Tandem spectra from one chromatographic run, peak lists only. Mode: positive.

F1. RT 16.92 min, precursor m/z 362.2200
| m/e | Abund |
| ----- | ----- |
| 97.0865 | 0.14 |
| 99.0997 | 0.14 |
| 111.1429 | 0.11 |
| 113.1253 | 0.13 |
| 123.0898 | 0.10 |
| 132.1394 | 0.14 |
| 157.0300 | 0.12 |
| 327.1737 | 0.15 |
| 344.2990 | 0.40 |
| 345.1924 | 1.00 |

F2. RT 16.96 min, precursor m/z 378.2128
| m/e | Abund |
| ----- | ----- |
| 97.0474 | 0.30 |
| 99.1086 | 0.42 |
| 101.1094 | 0.19 |
| 113.1001 | 0.19 |
| 157.2013 | 0.48 |
| 248.1428 | 0.21 |
| 318.2893 | 0.36 |
| 343.3154 | 0.25 |
| 360.2964 | 0.63 |
| 361.2618 | 1.00 |

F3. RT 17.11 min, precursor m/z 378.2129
| m/e | Abund |
| ----- | ----- |
| 97.0929 | 0.29 |
| 111.1267 | 0.29 |
| 113.1073 | 0.29 |
| 115.1326 | 0.42 |
| 157.0981 | 0.38 |
| 248.1090 | 0.33 |
| 318.1003 | 0.41 |
| 359.4385 | 0.29 |
| 360.2990 | 0.84 |
| 361.1741 | 1.00 |

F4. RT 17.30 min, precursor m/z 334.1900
| m/e | Abund |
| ----- | ----- |
| 97.1343 | 0.16 |
| 101.0391 | 0.18 |
| 112.9956 | 0.21 |
| 157.1270 | 0.20 |
| 169.1734 | 0.18 |
| 171.1819 | 0.21 |
| 215.1885 | 0.19 |
| 299.2490 | 0.17 |
| 316.2490 | 0.54 |
| 317.1796 | 1.00 |

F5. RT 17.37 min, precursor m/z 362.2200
| m/e | Abund |
| ----- | ----- |
| 99.0700 | 0.13 |
| 111.1196 | 0.08 |
| 113.1422 | 0.10 |
| 115.1369 | 0.07 |
| 157.0909 | 0.09 |
| 215.0496 | 0.05 |
| 301.9748 | 0.08 |
| 327.2391 | 0.15 |
| 344.3178 | 0.30 |
| 345.2076 | 1.00 |

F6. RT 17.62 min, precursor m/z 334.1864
| m/e | Abund |
| ----- | ----- |
| 97.0962 | 0.28 |
| 99.1070 | 0.20 |
| 101.0638 | 0.21 |
| 113.1313 | 0.17 |
| 157.1752 | 0.17 |
| 169.0872 | 0.27 |
| 171.0975 | 0.30 |
| 215.1598 | 0.21 |
| 316.1764 | 0.49 |
| 317.2288 | 1.00 |

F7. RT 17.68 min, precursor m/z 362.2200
| m/e | Abund |
| ----- | ----- |
| 97.1140 | 0.17 |
| 99.0723 | 0.20 |
| 113.0581 | 0.13 |
| 123.0799 | 0.12 |
| 132.1138 | 0.11 |
| 157.1857 | 0.18 |
| 302.1255 | 0.10 |
| 327.1458 | 0.16 |
| 344.3305 | 0.36 |
| 345.2581 | 1.00 |

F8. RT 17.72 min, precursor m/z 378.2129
| m/e | Abund |
| ----- | ----- |
| 97.0909 | 0.18 |
| 99.0173 | 0.32 |
| 123.1425 | 0.23 |
| 157.0424 | 0.29 |
| 195.1562 | 0.20 |
| 248.1739 | 0.20 |
| 318.1698 | 0.21 |
| 343.2354 | 0.22 |
| 360.3621 | 0.69 |
| 361.1845 | 1.00 |

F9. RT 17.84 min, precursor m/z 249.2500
| m/e | Abund |
| ----- | ----- |
| 118.1358 | 0.26 |
| 132.1020 | 1.00 |
| 189.2039 | 0.05 |
| 191.0739 | 0.03 |
| 203.2038 | 0.04 |
| 207.2267 | 0.03 |
| 231.1800 | 0.15 |

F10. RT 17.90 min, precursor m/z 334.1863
| m/e | Abund |
| ----- | ----- |
| 113.1494 | 0.24 |
| 149.1419 | 0.22 |
| 157.0964 | 0.21 |
| 169.0688 | 0.35 |
| 171.1633 | 0.30 |
| 215.1783 | 0.22 |
| 274.1366 | 0.24 |
| 299.2305 | 0.23 |
| 316.2805 | 0.84 |
| 317.1984 | 1.00 |

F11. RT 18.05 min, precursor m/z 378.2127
| m/e | Abund |
| ----- | ----- |
| 99.0038 | 0.36 |
| 113.1100 | 0.24 |
| 115.1272 | 0.27 |
| 157.1168 | 0.21 |
| 248.1581 | 0.19 |
| 318.1932 | 0.25 |
| 343.2644 | 0.36 |
| 359.2898 | 0.21 |
| 360.2790 | 1.00 |
| 361.1764 | 0.93 |

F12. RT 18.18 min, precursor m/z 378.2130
| m/e | Abund |
| ----- | ----- |
| 97.1289 | 0.26 |
| 113.0726 | 0.19 |
| 115.0791 | 0.40 |
| 123.0489 | 0.29 |
| 141.1234 | 0.18 |
| 157.0467 | 0.43 |
| 248.1849 | 0.20 |
| 317.9430 | 0.46 |
| 360.2724 | 0.95 |
| 361.2617 | 1.00 |

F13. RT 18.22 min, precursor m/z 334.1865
| m/e | Abund |
| ----- | ----- |
| 97.0576 | 0.28 |
| 109.0118 | 0.21 |
| 113.0797 | 0.22 |
| 115.1028 | 0.27 |
| 123.1332 | 0.20 |
| 169.0634 | 0.22 |
| 171.1247 | 0.37 |
| 215.1251 | 0.31 |
| 316.2321 | 0.61 |
| 317.1762 | 1.00 |

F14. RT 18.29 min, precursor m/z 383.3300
| m/e | Abund |
| ----- | ----- |
| 123.1126 | 0.11 |
| 137.0302 | 0.09 |
| 239.1511 | 0.10 |
| 247.1956 | 0.10 |
| 253.1933 | 0.20 |
| 295.0973 | 0.18 |
| 323.2001 | 0.25 |
| 337.2317 | 0.11 |
| 347.2366 | 0.13 |
| 365.2289 | 1.00 |

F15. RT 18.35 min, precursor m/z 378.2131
| m/e | Abund |
| ----- | ----- |
| 97.0809 | 0.32 |
| 99.1279 | 0.42 |
| 113.1201 | 0.35 |
| 115.0776 | 0.30 |
| 157.0225 | 0.39 |
| 318.1833 | 0.32 |
| 343.1410 | 0.26 |
| 359.3239 | 0.28 |
| 360.3348 | 1.00 |
| 361.2018 | 0.89 |

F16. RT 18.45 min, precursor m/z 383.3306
| m/e | Abund |
| ----- | ----- |
| 123.1032 | 0.12 |
| 157.1263 | 0.10 |
| 247.2434 | 0.10 |
| 253.2128 | 0.23 |
| 295.1265 | 0.17 |
| 323.1995 | 0.23 |
| 325.2585 | 0.09 |
| 337.3004 | 0.13 |
| 347.3307 | 0.16 |
| 365.2389 | 1.00 |

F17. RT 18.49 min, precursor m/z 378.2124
| m/e | Abund |
| ----- | ----- |
| 97.1278 | 0.30 |
| 99.1165 | 0.43 |
| 115.0912 | 0.31 |
| 157.0792 | 0.42 |
| 248.2318 | 0.26 |
| 318.2294 | 0.48 |
| 343.1590 | 0.34 |
| 359.3066 | 0.29 |
| 360.2760 | 1.00 |
| 361.1904 | 0.78 |

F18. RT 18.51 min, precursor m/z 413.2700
| m/e | Abund |
| ----- | ----- |
| 170.9683 | 0.06 |
| 189.0273 | 0.05 |
| 283.1833 | 0.06 |
| 301.1332 | 1.00 |
| 313.0990 | 0.32 |
| 325.2111 | 0.07 |
| 353.0750 | 0.09 |
| 394.2942 | 0.05 |
| 395.2878 | 0.23 |
| 396.2562 | 0.05 |

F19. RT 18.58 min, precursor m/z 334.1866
| m/e | Abund |
| ----- | ----- |
| 97.0880 | 0.28 |
| 101.0733 | 0.15 |
| 149.1205 | 0.23 |
| 169.1307 | 0.18 |
| 171.1656 | 0.30 |
| 215.1402 | 0.20 |
| 276.2420 | 0.17 |
| 299.1903 | 0.16 |
| 316.1383 | 0.72 |
| 317.1655 | 1.00 |

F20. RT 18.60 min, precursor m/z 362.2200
| m/e | Abund |
| ----- | ----- |
| 99.0732 | 0.20 |
| 113.0463 | 0.16 |
| 115.1390 | 0.10 |
| 133.1666 | 0.11 |
| 157.1297 | 0.16 |
| 285.0951 | 0.14 |
| 302.1106 | 0.18 |
| 327.2517 | 0.17 |
| 344.3531 | 0.45 |
| 345.1807 | 1.00 |

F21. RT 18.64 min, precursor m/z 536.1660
| m/e | Abund |
| ----- | ----- |
| 147.0662 | 0.11 |
| 149.0454 | 0.53 |
| 221.0852 | 0.14 |
| 281.0519 | 1.00 |
| 299.0626 | 0.82 |
| 326.9668 | 0.12 |
| 341.0191 | 0.15 |
| 344.9776 | 0.20 |
| 359.0296 | 0.14 |
| 415.0380 | 0.57 |

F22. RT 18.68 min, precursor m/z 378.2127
| m/e | Abund |
| ----- | ----- |
| 97.0772 | 0.43 |
| 99.0431 | 0.58 |
| 115.1466 | 0.31 |
| 157.0866 | 0.30 |
| 248.1159 | 0.41 |
| 318.2453 | 0.31 |
| 343.1661 | 0.41 |
| 359.4332 | 0.44 |
| 360.3084 | 1.00 |
| 361.2610 | 0.99 |

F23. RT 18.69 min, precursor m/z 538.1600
| m/e | Abund |
| ----- | ----- |
| 149.0453 | 0.89 |
| 151.0418 | 0.24 |
| 281.0518 | 0.88 |
| 282.0521 | 0.42 |
| 283.0489 | 0.97 |
| 299.0623 | 0.69 |
| 300.0631 | 0.36 |
| 301.0596 | 0.90 |
| 346.9750 | 0.24 |
| 417.0361 | 1.00 |

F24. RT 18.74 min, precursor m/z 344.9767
| m/e | Abund |
| ----- | ----- |
| 243.1481 | 0.14 |
| 245.1791 | 0.13 |
| 255.2860 | 0.35 |
| 263.0886 | 0.17 |
| 271.1666 | 0.20 |
| 285.2133 | 0.32 |
| 299.0896 | 0.17 |
| 309.2258 | 0.14 |
| 327.2844 | 1.00 |
| 328.2974 | 0.43 |

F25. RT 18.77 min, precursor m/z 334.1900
| m/e | Abund |
| ----- | ----- |
| 97.1254 | 0.15 |
| 99.0653 | 0.17 |
| 101.1338 | 0.22 |
| 113.0641 | 0.17 |
| 115.1053 | 0.18 |
| 169.1110 | 0.18 |
| 215.1631 | 0.34 |
| 299.1762 | 0.20 |
| 316.2466 | 0.64 |
| 317.1446 | 1.00 |

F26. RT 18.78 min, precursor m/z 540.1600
| m/e | Abund |
| ----- | ----- |
| 281.0525 | 0.02 |
| 282.0547 | 0.03 |
| 283.0595 | 0.08 |
| 284.0895 | 0.03 |
| 285.0134 | 0.04 |
| 301.0495 | 0.04 |
| 506.4972 | 0.05 |
| 507.1163 | 0.33 |
| 522.4799 | 0.11 |
| 523.1724 | 1.00 |

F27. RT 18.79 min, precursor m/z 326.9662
| m/e | Abund |
| ----- | ----- |
| 133.1031 | 0.26 |
| 175.1179 | 0.16 |
| 177.1363 | 0.15 |
| 197.2186 | 0.11 |
| 239.1385 | 0.15 |
| 251.0352 | 1.00 |
| 253.2897 | 0.20 |
| 267.1814 | 0.28 |
| 308.1667 | 0.26 |
| 309.2000 | 0.61 |

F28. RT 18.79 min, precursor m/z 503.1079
| m/e | Abund |
| ----- | ----- |
| 147.0659 | 0.21 |
| 149.0452 | 1.00 |
| 221.0849 | 0.20 |
| 281.0516 | 0.73 |
| 299.0623 | 0.64 |
| 326.9667 | 0.22 |
| 341.0181 | 0.20 |
| 344.9772 | 0.42 |
| 359.0290 | 0.15 |
| 415.0374 | 0.46 |

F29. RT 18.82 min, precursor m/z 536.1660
| m/e | Abund |
| ----- | ----- |
| 147.0660 | 0.12 |
| 149.0452 | 0.55 |
| 221.0849 | 0.14 |
| 281.0515 | 1.00 |
| 299.0623 | 0.84 |
| 326.9662 | 0.12 |
| 341.0184 | 0.14 |
| 344.9771 | 0.19 |
| 359.0290 | 0.14 |
| 415.0374 | 0.53 |

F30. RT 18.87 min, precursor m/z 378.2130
| m/e | Abund |
| ----- | ----- |
| 97.0757 | 0.26 |
| 99.0777 | 0.36 |
| 113.0702 | 0.20 |
| 115.1542 | 0.24 |
| 157.0327 | 0.32 |
| 318.2156 | 0.28 |
| 343.1691 | 0.29 |
| 359.3529 | 0.24 |
| 360.3033 | 1.00 |
| 361.2047 | 0.96 |

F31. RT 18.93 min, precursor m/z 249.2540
| m/e | Abund |
| ----- | ----- |
| 118.1114 | 0.28 |
| 132.1230 | 1.00 |
| 189.1567 | 0.03 |
| 191.1507 | 0.02 |
| 203.1862 | 0.03 |
| 207.1197 | 0.03 |
| 221.1594 | 0.02 |
| 231.1271 | 0.15 |

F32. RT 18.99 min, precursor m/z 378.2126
| m/e | Abund |
| ----- | ----- |
| 99.0574 | 0.49 |
| 101.0747 | 0.18 |
| 113.0512 | 0.24 |
| 115.0424 | 0.35 |
| 123.1660 | 0.19 |
| 157.0538 | 0.34 |
| 248.1550 | 0.25 |
| 318.1111 | 0.44 |
| 360.2720 | 0.84 |
| 361.1624 | 1.00 |

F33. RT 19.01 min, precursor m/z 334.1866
| m/e | Abund |
| ----- | ----- |
| 97.1112 | 0.22 |
| 99.0528 | 0.22 |
| 101.0676 | 0.22 |
| 113.1354 | 0.23 |
| 115.1247 | 0.23 |
| 169.1639 | 0.24 |
| 215.2125 | 0.39 |
| 299.1986 | 0.26 |
| 316.2944 | 0.62 |
| 317.1682 | 1.00 |

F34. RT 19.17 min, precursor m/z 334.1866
| m/e | Abund |
| ----- | ----- |
| 97.1090 | 0.17 |
| 99.0832 | 0.14 |
| 101.0926 | 0.20 |
| 113.0131 | 0.16 |
| 169.1873 | 0.18 |
| 171.0882 | 0.14 |
| 215.0250 | 0.25 |
| 299.1996 | 0.31 |
| 316.2112 | 0.52 |
| 317.0955 | 1.00 |

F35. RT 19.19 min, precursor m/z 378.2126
| m/e | Abund |
| ----- | ----- |
| 97.0331 | 0.26 |
| 99.0228 | 0.41 |
| 113.0251 | 0.23 |
| 115.1191 | 0.37 |
| 157.0309 | 0.44 |
| 195.0709 | 0.25 |
| 248.1702 | 0.28 |
| 318.1422 | 0.39 |
| 360.2231 | 1.00 |
| 361.2403 | 0.90 |

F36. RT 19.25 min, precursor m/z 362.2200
| m/e | Abund |
| ----- | ----- |
| 99.0774 | 0.13 |
| 111.1177 | 0.10 |
| 113.0595 | 0.09 |
| 132.0602 | 0.13 |
| 157.0565 | 0.13 |
| 260.2519 | 0.10 |
| 302.1771 | 0.13 |
| 327.2501 | 0.16 |
| 344.2359 | 0.53 |
| 345.1617 | 1.00 |

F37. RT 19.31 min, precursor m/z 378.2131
| m/e | Abund |
| ----- | ----- |
| 97.1313 | 0.20 |
| 113.1343 | 0.18 |
| 115.1515 | 0.22 |
| 157.0882 | 0.27 |
| 248.1914 | 0.20 |
| 318.2209 | 0.30 |
| 342.3268 | 0.17 |
| 359.3867 | 0.19 |
| 360.3060 | 1.00 |
| 361.2699 | 0.93 |

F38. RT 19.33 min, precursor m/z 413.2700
| m/e | Abund |
| ----- | ----- |
| 170.9703 | 0.05 |
| 213.0267 | 0.05 |
| 255.1715 | 0.05 |
| 283.1809 | 0.06 |
| 301.1342 | 1.00 |
| 313.1125 | 0.30 |
| 325.1218 | 0.06 |
| 353.2579 | 0.06 |
| 395.2094 | 0.25 |
| 396.2196 | 0.05 |

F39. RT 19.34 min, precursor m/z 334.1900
| m/e | Abund |
| ----- | ----- |
| 97.1297 | 0.33 |
| 101.0992 | 0.23 |
| 109.0730 | 0.15 |
| 149.0766 | 0.18 |
| 169.1345 | 0.25 |
| 171.1113 | 0.15 |
| 215.2177 | 0.34 |
| 299.1854 | 0.21 |
| 316.1865 | 0.61 |
| 317.1063 | 1.00 |

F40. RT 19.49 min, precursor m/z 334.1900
| m/e | Abund |
| ----- | ----- |
| 101.1172 | 0.29 |
| 115.0943 | 0.22 |
| 157.1773 | 0.25 |
| 169.1462 | 0.30 |
| 171.1671 | 0.26 |
| 215.1500 | 0.30 |
| 257.0666 | 0.22 |
| 299.2535 | 0.24 |
| 316.3933 | 0.64 |
| 317.2468 | 1.00 |

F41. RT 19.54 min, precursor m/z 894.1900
| m/e | Abund |
| ----- | ----- |
| 757.1048 | 0.07 |
| 771.0809 | 0.25 |
| 787.0931 | 0.41 |
| 845.0953 | 0.18 |
| 858.3878 | 0.08 |
| 859.2097 | 0.32 |
| 861.1616 | 0.09 |
| 875.8347 | 0.17 |
| 877.0133 | 1.00 |
| 877.9731 | 0.04 |

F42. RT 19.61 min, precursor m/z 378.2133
| m/e | Abund |
| ----- | ----- |
| 99.0268 | 0.45 |
| 101.1175 | 0.22 |
| 111.1317 | 0.28 |
| 115.0661 | 0.28 |
| 157.1870 | 0.29 |
| 248.2043 | 0.26 |
| 318.1448 | 0.38 |
| 343.1561 | 0.27 |
| 360.2719 | 1.00 |
| 361.1830 | 0.97 |

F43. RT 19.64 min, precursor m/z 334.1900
| m/e | Abund |
| ----- | ----- |
| 97.0377 | 0.39 |
| 99.0779 | 0.12 |
| 115.1502 | 0.21 |
| 157.1239 | 0.16 |
| 169.1332 | 0.27 |
| 171.1609 | 0.19 |
| 215.1335 | 0.27 |
| 299.1651 | 0.22 |
| 316.2121 | 0.71 |
| 317.1208 | 1.00 |

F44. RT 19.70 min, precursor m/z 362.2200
| m/e | Abund |
| ----- | ----- |
| 99.1265 | 0.17 |
| 113.0380 | 0.14 |
| 115.1378 | 0.09 |
| 157.0777 | 0.09 |
| 243.2643 | 0.12 |
| 260.2127 | 0.12 |
| 302.2249 | 0.19 |
| 327.2957 | 0.11 |
| 344.3811 | 0.65 |
| 345.1869 | 1.00 |

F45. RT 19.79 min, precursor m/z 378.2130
| m/e | Abund |
| ----- | ----- |
| 99.0540 | 0.31 |
| 113.0643 | 0.22 |
| 115.0029 | 0.26 |
| 141.1197 | 0.21 |
| 157.1074 | 0.32 |
| 248.0749 | 0.30 |
| 318.0440 | 0.29 |
| 343.2161 | 0.24 |
| 360.0487 | 1.00 |
| 361.0888 | 0.82 |

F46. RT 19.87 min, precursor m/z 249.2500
| m/e | Abund |
| ----- | ----- |
| 118.1042 | 0.26 |
| 132.1280 | 1.00 |
| 189.1787 | 0.02 |
| 191.1776 | 0.03 |
| 203.1252 | 0.03 |
| 207.1753 | 0.04 |
| 221.2174 | 0.02 |
| 231.1620 | 0.16 |

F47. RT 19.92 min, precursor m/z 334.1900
| m/e | Abund |
| ----- | ----- |
| 101.1186 | 0.35 |
| 113.1065 | 0.21 |
| 157.1804 | 0.24 |
| 169.1282 | 0.20 |
| 171.1061 | 0.18 |
| 215.1573 | 0.31 |
| 274.2608 | 0.21 |
| 299.1579 | 0.20 |
| 316.2622 | 0.58 |
| 317.2178 | 1.00 |

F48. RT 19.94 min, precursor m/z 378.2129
| m/e | Abund |
| ----- | ----- |
| 99.0904 | 0.45 |
| 115.1447 | 0.33 |
| 157.1923 | 0.36 |
| 195.2414 | 0.26 |
| 248.1746 | 0.27 |
| 318.2321 | 0.39 |
| 343.0855 | 0.43 |
| 359.4262 | 0.38 |
| 360.3006 | 1.00 |
| 361.2882 | 1.00 |

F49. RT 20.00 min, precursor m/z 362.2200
| m/e | Abund |
| ----- | ----- |
| 97.0852 | 0.09 |
| 98.9977 | 0.14 |
| 113.1041 | 0.14 |
| 115.0485 | 0.10 |
| 132.1349 | 0.14 |
| 157.1383 | 0.13 |
| 302.3455 | 0.16 |
| 327.2749 | 0.14 |
| 344.3069 | 0.31 |
| 345.1666 | 1.00 |

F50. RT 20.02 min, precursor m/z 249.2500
| m/e | Abund |
| ----- | ----- |
| 118.1102 | 0.27 |
| 132.0689 | 1.00 |
| 189.2000 | 0.02 |
| 203.1740 | 0.03 |
| 207.1702 | 0.03 |
| 231.1375 | 0.17 |

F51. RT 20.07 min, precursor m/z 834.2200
| m/e | Abund |
| ----- | ----- |
| 355.1048 | 0.19 |
| 711.2784 | 0.22 |
| 727.2137 | 0.13 |
| 773.5455 | 0.21 |
| 774.7122 | 0.24 |
| 785.2519 | 0.19 |
| 801.4473 | 0.16 |
| 815.7201 | 0.27 |
| 816.7997 | 0.79 |
| 817.5073 | 1.00 |

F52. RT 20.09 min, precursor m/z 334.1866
| m/e | Abund |
| ----- | ----- |
| 99.0569 | 0.22 |
| 101.0720 | 0.26 |
| 115.1223 | 0.17 |
| 167.0855 | 0.16 |
| 169.1030 | 0.20 |
| 171.1132 | 0.19 |
| 215.2081 | 0.29 |
| 299.1950 | 0.16 |
| 316.1885 | 0.54 |
| 317.1052 | 1.00 |

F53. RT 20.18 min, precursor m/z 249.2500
| m/e | Abund |
| ----- | ----- |
| 118.1240 | 0.28 |
| 132.1347 | 1.00 |
| 189.0930 | 0.03 |
| 191.2194 | 0.03 |
| 203.1562 | 0.03 |
| 207.1975 | 0.02 |
| 221.2382 | 0.03 |
| 231.1416 | 0.16 |

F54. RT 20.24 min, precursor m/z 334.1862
| m/e | Abund |
| ----- | ----- |
| 99.0990 | 0.23 |
| 101.1391 | 0.38 |
| 157.1011 | 0.21 |
| 169.1058 | 0.22 |
| 171.0595 | 0.31 |
| 215.1999 | 0.28 |
| 274.2602 | 0.23 |
| 299.2785 | 0.19 |
| 316.2118 | 0.68 |
| 317.1423 | 1.00 |

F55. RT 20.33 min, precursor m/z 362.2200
| m/e | Abund |
| ----- | ----- |
| 97.0494 | 0.16 |
| 99.0737 | 0.14 |
| 101.1154 | 0.11 |
| 113.0800 | 0.13 |
| 132.1201 | 0.18 |
| 157.0743 | 0.13 |
| 302.0937 | 0.15 |
| 327.1744 | 0.20 |
| 344.2031 | 0.34 |
| 345.2168 | 1.00 |

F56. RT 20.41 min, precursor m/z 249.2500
| m/e | Abund |
| ----- | ----- |
| 118.1514 | 0.26 |
| 132.1550 | 1.00 |
| 189.1182 | 0.05 |
| 191.1780 | 0.02 |
| 203.1712 | 0.03 |
| 207.1429 | 0.03 |
| 221.1801 | 0.03 |
| 231.1591 | 0.15 |

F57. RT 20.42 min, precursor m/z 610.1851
| m/e | Abund |
| ----- | ----- |
| 149.0455 | 0.15 |
| 221.0853 | 0.30 |
| 239.0958 | 0.10 |
| 267.0002 | 0.09 |
| 281.0522 | 0.18 |
| 285.0106 | 0.23 |
| 299.0629 | 0.15 |
| 355.0713 | 1.00 |
| 400.9864 | 0.15 |
| 415.0383 | 0.11 |

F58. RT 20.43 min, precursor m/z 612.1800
| m/e | Abund |
| ----- | ----- |
| 149.0452 | 0.24 |
| 221.0849 | 0.36 |
| 281.0517 | 0.18 |
| 285.0102 | 0.24 |
| 287.0074 | 0.15 |
| 299.0624 | 0.15 |
| 355.0710 | 0.71 |
| 356.0716 | 0.51 |
| 357.0687 | 1.00 |
| 402.9836 | 0.19 |

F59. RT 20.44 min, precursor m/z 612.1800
| m/e | Abund |
| ----- | ----- |
| 221.0717 | 0.06 |
| 281.0698 | 0.06 |
| 283.1198 | 0.04 |
| 355.1692 | 0.87 |
| 356.1227 | 0.79 |
| 357.0555 | 1.00 |
| 371.1021 | 0.05 |
| 373.1171 | 0.05 |
| 579.1992 | 0.09 |
| 595.1771 | 0.05 |

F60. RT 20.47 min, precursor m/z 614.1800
| m/e | Abund |
| ----- | ----- |
| 149.0453 | 0.18 |
| 221.0849 | 0.21 |
| 223.0817 | 0.24 |
| 283.0486 | 0.22 |
| 287.0074 | 0.22 |
| 355.0707 | 0.24 |
| 356.0716 | 0.34 |
| 357.0686 | 1.00 |
| 358.0686 | 0.57 |
| 359.0665 | 0.51 |

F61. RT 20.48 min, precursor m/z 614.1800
| m/e | Abund |
| ----- | ----- |
| 223.1319 | 0.05 |
| 283.0816 | 0.05 |
| 355.0652 | 0.22 |
| 356.1176 | 0.34 |
| 357.0899 | 1.00 |
| 358.0811 | 0.55 |
| 359.0714 | 0.51 |
| 373.1076 | 0.05 |
| 581.1275 | 0.09 |
| 597.3818 | 0.09 |

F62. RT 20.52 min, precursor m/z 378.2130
| m/e | Abund |
| ----- | ----- |
| 97.0782 | 0.35 |
| 99.0746 | 0.34 |
| 113.0168 | 0.25 |
| 115.1296 | 0.23 |
| 157.0239 | 0.36 |
| 318.0308 | 0.28 |
| 341.9568 | 0.22 |
| 343.2115 | 0.34 |
| 360.2313 | 0.78 |
| 361.1368 | 1.00 |

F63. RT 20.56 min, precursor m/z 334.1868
| m/e | Abund |
| ----- | ----- |
| 97.1114 | 0.23 |
| 113.0997 | 0.26 |
| 115.0085 | 0.20 |
| 157.1995 | 0.23 |
| 169.1627 | 0.34 |
| 171.1639 | 0.25 |
| 274.0841 | 0.29 |
| 299.2003 | 0.20 |
| 316.2505 | 0.72 |
| 317.1978 | 1.00 |

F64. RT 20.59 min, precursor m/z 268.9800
| m/e | Abund |
| ----- | ----- |
| 123.1606 | 0.13 |
| 137.1595 | 0.06 |
| 155.1477 | 0.05 |
| 165.2067 | 0.05 |
| 169.1478 | 0.07 |
| 181.2003 | 0.09 |
| 209.1826 | 0.17 |
| 223.1736 | 0.12 |
| 233.2939 | 0.20 |
| 251.2109 | 1.00 |

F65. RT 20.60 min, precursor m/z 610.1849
| m/e | Abund |
| ----- | ----- |
| 149.0452 | 0.15 |
| 221.0849 | 0.30 |
| 239.0954 | 0.11 |
| 266.9997 | 0.09 |
| 281.0517 | 0.18 |
| 285.0102 | 0.24 |
| 299.0624 | 0.16 |
| 355.0709 | 1.00 |
| 400.9856 | 0.14 |
| 415.0377 | 0.10 |

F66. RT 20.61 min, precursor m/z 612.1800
| m/e | Abund |
| ----- | ----- |
| 149.0452 | 0.25 |
| 221.0847 | 0.36 |
| 223.0816 | 0.16 |
| 281.0517 | 0.18 |
| 285.0100 | 0.23 |
| 287.0073 | 0.16 |
| 355.0707 | 0.65 |
| 356.0715 | 0.42 |
| 357.0685 | 1.00 |
| 402.9832 | 0.19 |

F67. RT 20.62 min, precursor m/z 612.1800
| m/e | Abund |
| ----- | ----- |
| 221.0883 | 0.04 |
| 281.1001 | 0.04 |
| 283.2108 | 0.05 |
| 355.1232 | 0.56 |
| 356.1140 | 0.37 |
| 357.0792 | 1.00 |
| 371.0690 | 0.03 |
| 373.1013 | 0.06 |
| 579.1373 | 0.10 |
| 595.4045 | 0.08 |

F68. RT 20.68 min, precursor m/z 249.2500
| m/e | Abund |
| ----- | ----- |
| 118.1377 | 0.29 |
| 132.1311 | 1.00 |
| 189.2227 | 0.02 |
| 191.2038 | 0.02 |
| 203.2431 | 0.06 |
| 207.1904 | 0.03 |
| 213.1925 | 0.02 |
| 221.2767 | 0.03 |
| 231.1561 | 0.19 |

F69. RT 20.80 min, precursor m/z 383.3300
| m/e | Abund |
| ----- | ----- |
| 239.1194 | 0.09 |
| 253.2152 | 0.18 |
| 295.1510 | 0.17 |
| 323.2095 | 0.20 |
| 325.1950 | 0.09 |
| 327.1587 | 0.10 |
| 337.2625 | 0.12 |
| 347.2294 | 0.10 |
| 365.2560 | 1.00 |
| 366.2221 | 0.09 |

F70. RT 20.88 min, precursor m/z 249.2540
| m/e | Abund |
| ----- | ----- |
| 118.1415 | 0.27 |
| 132.1300 | 1.00 |
| 189.1863 | 0.02 |
| 203.2152 | 0.04 |
| 207.1397 | 0.03 |
| 231.1162 | 0.15 |

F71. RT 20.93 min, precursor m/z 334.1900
| m/e | Abund |
| ----- | ----- |
| 101.1237 | 0.23 |
| 149.0935 | 0.18 |
| 157.1515 | 0.25 |
| 171.1788 | 0.20 |
| 215.1555 | 0.29 |
| 274.2326 | 0.17 |
| 298.2092 | 0.14 |
| 299.2392 | 0.13 |
| 316.2884 | 0.51 |
| 317.1989 | 1.00 |

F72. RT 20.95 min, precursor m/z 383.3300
| m/e | Abund |
| ----- | ----- |
| 123.0415 | 0.10 |
| 247.2964 | 0.10 |
| 253.1328 | 0.21 |
| 295.1111 | 0.25 |
| 309.1120 | 0.14 |
| 323.1855 | 0.30 |
| 327.1657 | 0.15 |
| 337.1824 | 0.10 |
| 347.2358 | 0.13 |
| 365.2846 | 1.00 |

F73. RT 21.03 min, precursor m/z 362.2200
| m/e | Abund |
| ----- | ----- |
| 97.0946 | 0.16 |
| 99.1214 | 0.13 |
| 132.1199 | 0.14 |
| 141.1220 | 0.06 |
| 243.2130 | 0.09 |
| 302.2643 | 0.17 |
| 303.1033 | 0.08 |
| 327.1990 | 0.17 |
| 344.3063 | 0.42 |
| 345.1519 | 1.00 |

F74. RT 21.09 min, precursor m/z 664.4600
| m/e | Abund |
| ----- | ----- |
| 551.3167 | 0.06 |
| 552.3118 | 0.15 |
| 607.5016 | 0.33 |
| 608.3936 | 1.00 |

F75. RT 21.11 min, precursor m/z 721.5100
| m/e | Abund |
| ----- | ----- |
| 269.2591 | 0.30 |
| 283.2160 | 0.60 |
| 533.3354 | 0.34 |
| 591.4174 | 0.54 |
| 661.3342 | 0.70 |
| 663.4210 | 0.56 |
| 694.6013 | 0.29 |
| 702.7675 | 0.32 |
| 703.5591 | 1.00 |
| 704.5316 | 0.54 |

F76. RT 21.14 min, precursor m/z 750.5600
| m/e | Abund |
| ----- | ----- |
| 311.1884 | 0.27 |
| 620.3297 | 0.28 |
| 663.4999 | 0.95 |
| 690.2359 | 0.34 |
| 706.1530 | 0.27 |
| 714.3766 | 0.25 |
| 715.5316 | 0.28 |
| 731.6677 | 0.36 |
| 732.6218 | 1.00 |
| 733.4478 | 0.40 |

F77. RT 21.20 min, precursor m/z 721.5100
| m/e | Abund |
| ----- | ----- |
| 143.9896 | 0.32 |
| 157.9272 | 0.30 |
| 167.8219 | 0.27 |
| 269.2496 | 0.38 |
| 283.2641 | 1.00 |
| 458.7501 | 0.30 |
| 464.3081 | 0.55 |
| 638.5329 | 0.30 |
| 672.7087 | 0.34 |

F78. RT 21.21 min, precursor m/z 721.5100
| m/e | Abund |
| ----- | ----- |
| 283.2664 | 0.49 |
| 464.3560 | 0.38 |
| 535.2076 | 0.36 |
| 574.5573 | 0.52 |
| 591.4354 | 0.32 |
| 661.4993 | 0.64 |
| 663.4413 | 0.48 |
| 702.4791 | 0.30 |
| 703.5231 | 1.00 |
| 704.5658 | 0.56 |

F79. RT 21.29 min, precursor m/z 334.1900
| m/e | Abund |
| ----- | ----- |
| 97.1118 | 0.20 |
| 101.1401 | 0.24 |
| 113.1234 | 0.26 |
| 168.9882 | 0.24 |
| 171.1119 | 0.17 |
| 215.1209 | 0.38 |
| 274.0806 | 0.17 |
| 299.1854 | 0.27 |
| 316.2965 | 0.61 |
| 317.1357 | 1.00 |

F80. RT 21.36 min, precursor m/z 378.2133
| m/e | Abund |
| ----- | ----- |
| 97.0958 | 0.19 |
| 99.0202 | 0.32 |
| 115.0912 | 0.33 |
| 157.0506 | 0.27 |
| 248.1949 | 0.21 |
| 318.0792 | 0.45 |
| 343.2398 | 0.32 |
| 359.3221 | 0.19 |
| 360.2678 | 0.92 |
| 361.1918 | 1.00 |

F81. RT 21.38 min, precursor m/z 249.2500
| m/e | Abund |
| ----- | ----- |
| 118.1418 | 0.26 |
| 132.1586 | 1.00 |
| 187.1941 | 0.02 |
| 189.2269 | 0.03 |
| 203.2458 | 0.03 |
| 207.0990 | 0.02 |
| 213.1126 | 0.02 |
| 221.1504 | 0.02 |
| 231.1771 | 0.16 |

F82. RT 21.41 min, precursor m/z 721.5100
| m/e | Abund |
| ----- | ----- |
| 184.0739 | 1.00 |
| 211.0941 | 0.17 |
| 283.2637 | 0.40 |
| 464.3057 | 0.25 |
| 478.3310 | 0.17 |
| 479.2708 | 0.16 |
| 574.4924 | 0.24 |
| 661.5150 | 0.16 |
| 678.1707 | 0.16 |
| 694.6003 | 0.22 |

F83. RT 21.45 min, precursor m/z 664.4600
| m/e | Abund |
| ----- | ----- |
| 551.3856 | 0.05 |
| 552.3684 | 0.16 |
| 607.7968 | 0.27 |
| 608.4501 | 1.00 |
| 609.0680 | 0.02 |

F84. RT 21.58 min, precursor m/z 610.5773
| m/e | Abund |
| ----- | ----- |
| 255.2285 | 0.09 |
| 283.2582 | 1.00 |
| 311.2973 | 0.13 |
| 328.2990 | 0.04 |
| 354.9897 | 0.02 |

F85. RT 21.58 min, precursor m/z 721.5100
| m/e | Abund |
| ----- | ----- |
| 123.0422 | 0.58 |
| 137.0578 | 0.35 |
| 169.0470 | 0.47 |
| 184.0739 | 0.53 |
| 283.2651 | 1.00 |
| 284.2680 | 0.73 |
| 463.3019 | 0.79 |
| 464.3098 | 0.74 |
| 465.2549 | 0.43 |
| 694.5934 | 0.65 |

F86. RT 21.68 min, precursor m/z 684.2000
| m/e | Abund |
| ----- | ----- |
| 149.0453 | 0.21 |
| 221.0851 | 0.46 |
| 225.0436 | 0.24 |
| 239.0956 | 0.16 |
| 281.0519 | 0.15 |
| 299.0625 | 0.14 |
| 341.0189 | 0.88 |
| 355.0711 | 0.94 |
| 359.0294 | 0.76 |
| 429.0898 | 1.00 |

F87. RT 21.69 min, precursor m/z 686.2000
| m/e | Abund |
| ----- | ----- |
| 221.0851 | 0.55 |
| 341.0190 | 0.65 |
| 343.0167 | 0.66 |
| 355.0712 | 0.71 |
| 357.0691 | 0.74 |
| 359.0296 | 0.61 |
| 361.0276 | 0.58 |
| 429.0900 | 0.53 |
| 430.0909 | 0.48 |
| 431.0884 | 1.00 |

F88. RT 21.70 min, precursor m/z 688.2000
| m/e | Abund |
| ----- | ----- |
| 221.0850 | 0.53 |
| 343.0167 | 1.00 |
| 344.0170 | 0.45 |
| 356.0716 | 0.45 |
| 357.0689 | 1.00 |
| 358.0684 | 0.49 |
| 361.0274 | 0.86 |
| 431.0883 | 0.98 |
| 432.0881 | 0.64 |
| 433.0860 | 0.67 |

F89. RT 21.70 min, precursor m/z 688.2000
| m/e | Abund |
| ----- | ----- |
| 343.0434 | 0.13 |
| 356.1054 | 0.09 |
| 357.0804 | 0.20 |
| 358.0880 | 0.11 |
| 359.0657 | 0.10 |
| 429.1104 | 0.18 |
| 430.1335 | 0.35 |
| 431.1121 | 1.00 |
| 432.0840 | 0.64 |
| 433.0608 | 0.75 |

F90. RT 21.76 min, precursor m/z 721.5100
| m/e | Abund |
| ----- | ----- |
| 97.0648 | 0.65 |
| 123.0413 | 0.46 |
| 181.0829 | 0.50 |
| 184.0745 | 0.44 |
| 283.2629 | 1.00 |
| 284.2689 | 0.69 |
| 463.3093 | 0.47 |
| 464.3056 | 0.67 |
| 465.2511 | 0.72 |
| 694.5966 | 0.87 |

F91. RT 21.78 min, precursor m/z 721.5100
| m/e | Abund |
| ----- | ----- |
| 533.3712 | 0.19 |
| 591.4350 | 0.27 |
| 660.6152 | 0.21 |
| 661.5226 | 0.57 |
| 663.5028 | 0.23 |
| 685.3655 | 0.20 |
| 694.7023 | 0.54 |
| 702.8117 | 0.20 |
| 703.6159 | 1.00 |
| 704.4452 | 0.32 |

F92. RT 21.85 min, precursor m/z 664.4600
| m/e | Abund |
| ----- | ----- |
| 551.3551 | 0.04 |
| 552.3639 | 0.16 |
| 607.6612 | 0.19 |
| 608.4437 | 1.00 |
| 609.1425 | 0.02 |
| 646.6117 | 0.03 |

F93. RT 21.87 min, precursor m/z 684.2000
| m/e | Abund |
| ----- | ----- |
| 149.0452 | 0.22 |
| 221.0850 | 0.44 |
| 225.0435 | 0.25 |
| 239.0956 | 0.17 |
| 281.0519 | 0.15 |
| 341.0187 | 0.87 |
| 355.0709 | 0.96 |
| 359.0293 | 0.79 |
| 400.9859 | 0.13 |
| 429.0895 | 1.00 |

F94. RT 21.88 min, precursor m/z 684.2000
| m/e | Abund |
| ----- | ----- |
| 340.9917 | 0.12 |
| 355.0666 | 0.19 |
| 358.9990 | 0.04 |
| 429.1015 | 1.00 |
| 445.1340 | 0.03 |

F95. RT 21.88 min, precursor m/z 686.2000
| m/e | Abund |
| ----- | ----- |
| 221.0847 | 0.49 |
| 341.0187 | 0.61 |
| 343.0166 | 0.57 |
| 355.0708 | 0.68 |
| 357.0690 | 0.70 |
| 359.0288 | 0.56 |
| 361.0270 | 0.67 |
| 429.0894 | 0.49 |
| 430.0911 | 0.35 |
| 431.0879 | 1.00 |

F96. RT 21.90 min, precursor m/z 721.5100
| m/e | Abund |
| ----- | ----- |
| 95.0854 | 0.40 |
| 123.0407 | 0.46 |
| 184.0729 | 0.48 |
| 283.2645 | 0.98 |
| 284.2676 | 0.47 |
| 463.3054 | 0.44 |
| 464.3005 | 0.52 |
| 465.2450 | 0.39 |
| 552.5151 | 0.43 |
| 694.6003 | 1.00 |

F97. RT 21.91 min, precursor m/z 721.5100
| m/e | Abund |
| ----- | ----- |
| 283.2569 | 0.06 |
| 464.3502 | 0.05 |
| 591.3933 | 0.07 |
| 661.3707 | 0.16 |
| 663.4760 | 0.06 |
| 694.5779 | 0.09 |
| 702.6288 | 0.06 |
| 703.5981 | 0.21 |
| 704.5134 | 0.05 |
| 721.5205 | 1.00 |

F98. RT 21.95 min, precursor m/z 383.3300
| m/e | Abund |
| ----- | ----- |
| 123.1243 | 0.08 |
| 239.1602 | 0.09 |
| 247.3015 | 0.14 |
| 253.1453 | 0.20 |
| 295.1494 | 0.19 |
| 323.1640 | 0.28 |
| 327.1031 | 0.74 |
| 337.2079 | 0.09 |
| 347.2500 | 0.14 |
| 365.2785 | 1.00 |

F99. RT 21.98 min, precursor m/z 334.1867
| m/e | Abund |
| ----- | ----- |
| 101.1037 | 0.31 |
| 113.0760 | 0.23 |
| 115.0820 | 0.18 |
| 141.1732 | 0.16 |
| 169.1879 | 0.19 |
| 171.1216 | 0.20 |
| 215.0542 | 0.36 |
| 273.9625 | 0.18 |
| 316.2349 | 1.00 |
| 317.1303 | 1.00 |

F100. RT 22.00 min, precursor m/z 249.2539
| m/e | Abund |
| ----- | ----- |
| 118.0929 | 0.27 |
| 132.0968 | 1.00 |
| 191.1613 | 0.03 |
| 203.1132 | 0.03 |
| 231.1240 | 0.15 |

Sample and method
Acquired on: LTQ Velos ETD
This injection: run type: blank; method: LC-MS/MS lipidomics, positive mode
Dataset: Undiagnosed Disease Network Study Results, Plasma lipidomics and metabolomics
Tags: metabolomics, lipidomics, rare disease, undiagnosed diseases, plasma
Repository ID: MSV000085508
